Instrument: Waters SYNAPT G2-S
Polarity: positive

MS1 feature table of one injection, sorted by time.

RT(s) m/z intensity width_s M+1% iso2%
1142 369.3835 8.7e2 129 - -
1142 193.1448 7.7e2 37 - -
1142 296.2940 4.6e2 183 - -
1142 221.1377 4.2e2 57 - -
1142 546.3960 3.3e2 24 - -
1142 319.2832 3.3e2 32 - -
1142 151.1229 2.9e2 45 - -
1142 328.9636 2.7e2 20 - -
1146 726.2148 7.3e2 20 - -
1146 286.3098 6.5e2 133 - -
1146 312.3618 5.6e2 222 - -
1146 459.2791 4.6e2 82 - -
1146 728.5880 4.3e2 17 - -
1146 631.1092 3.7e2 77 - -
1146 241.2360 3.7e2 32 - -
1146 381.2510 3.3e2 33 - -
1146 807.7180 3.1e2 37 - -
1146 792.7082 2.9e2 35 - -
1146 202.1790 2.7e2 28 - -
1146 540.1578 2.3e2 24 - -
1149 689.1907 1.2e3 20 - -
1149 459.4741 1.1e3 340 - -
1149 363.3089 6.2e2 267 - -
1149 505.1051 4.6e2 113 - -
1149 283.2627 3.9e2 64 - -
1149 441.3230 3.6e2 33 - -
1149 461.1946 3.6e2 45 - -
1154 752.2325 1.3e3 442 - -
1154 781.1455 1.1e3 105 - -
1154 723.5196 4.4e2 33 - -
1154 608.3926 3.7e2 45 - -
1154 688.5211 3.5e2 53 - -
1154 590.4236 3.5e2 33 - -
1154 423.2396 3.2e2 52 - -
1157 614.1762 1.6e3 93 - -
1157 268.2619 7.1e2 105 - -
1157 242.2864 6.4e2 40 - -
1157 520.3303 6.3e2 85 - -
1157 810.7529 6.0e2 37 - -
1157 259.2818 6.0e2 158 - -
1157 184.1804 5.2e2 85 - -
1157 327.3812 4.8e2 159 - -
1157 831.6821 4.6e2 37 - -
1157 502.3723 3.6e2 98 - -
1162 388.2526 6.1e2 174 - -
1162 499.1516 5.2e2 227 - -
1162 845.6923 4.5e2 28 - -
1162 308.2317 3.6e2 57 - -
1162 137.1073 3.4e2 37 - -
1162 815.6415 2.9e2 24 - -
1162 469.3894 2.5e2 32 - -
1162 831.6690 2.4e2 32 - -
1162 298.0449 2.2e2 37 - -
1166 709.1284 5.1e2 101 - -
1166 374.3398 3.5e2 61 - -
1166 577.1225 3.5e2 73 - -
1166 523.5975 3.1e2 105 - -
1166 526.4286 2.8e2 33 - -
1171 284.0258 5.9e2 77 - -
1171 238.1974 5.9e2 40 - -
1171 600.4608 4.2e2 32 - -
1171 614.4772 4.0e2 40 - -
1171 369.4274 3.6e2 17 - -
1171 753.2391 3.5e2 20 - -
1171 211.1779 3.4e2 33 - -
1171 370.3864 3.4e2 40 - -
1171 324.2313 3.1e2 33 - -
1171 402.3572 2.5e2 24 - -
1171 475.0006 2.4e2 57 - -
1174 343.0160 5.4e2 105 - -
1174 809.7379 5.2e2 77 - -
1174 395.1664 4.1e2 52 - -
1174 795.7227 3.5e2 130 - -
1174 306.3115 3.4e2 20 - -
1174 658.5070 3.4e2 37 - -
1174 109.1013 3.0e2 37 - -
1178 786.5981 6.0e2 37 - -
1178 297.2187 4.4e2 37 - -
1178 614.4842 3.8e2 40 - -
1178 371.2314 3.7e2 25 - -
1178 768.7035 3.5e2 40 - -
1178 218.1092 3.2e2 53 - -
1178 213.2406 3.2e2 48 - -
1178 523.4708 3.2e2 45 - -
1178 320.2911 2.9e2 37 - -
1182 804.2321 7.0e2 109 - -
1182 149.0827 4.6e2 141 - -
1182 250.1913 4.4e2 101 - -
1182 187.1260 4.1e2 53 - -
1182 451.3610 3.3e2 48 - -
1182 224.1668 3.0e2 33 - -
1182 828.2625 2.8e2 20 - -
1182 318.2781 2.8e2 28 - -
1182 166.1339 2.3e2 20 - -
1186 476.3022 4.7e2 100 - -
1186 423.2202 3.6e2 37 - -
1186 701.4066 3.6e2 118 - -
1186 274.1694 3.4e2 20 - -
1186 236.1650 3.3e2 61 - -
1191 652.4054 5.5e2 77 - -
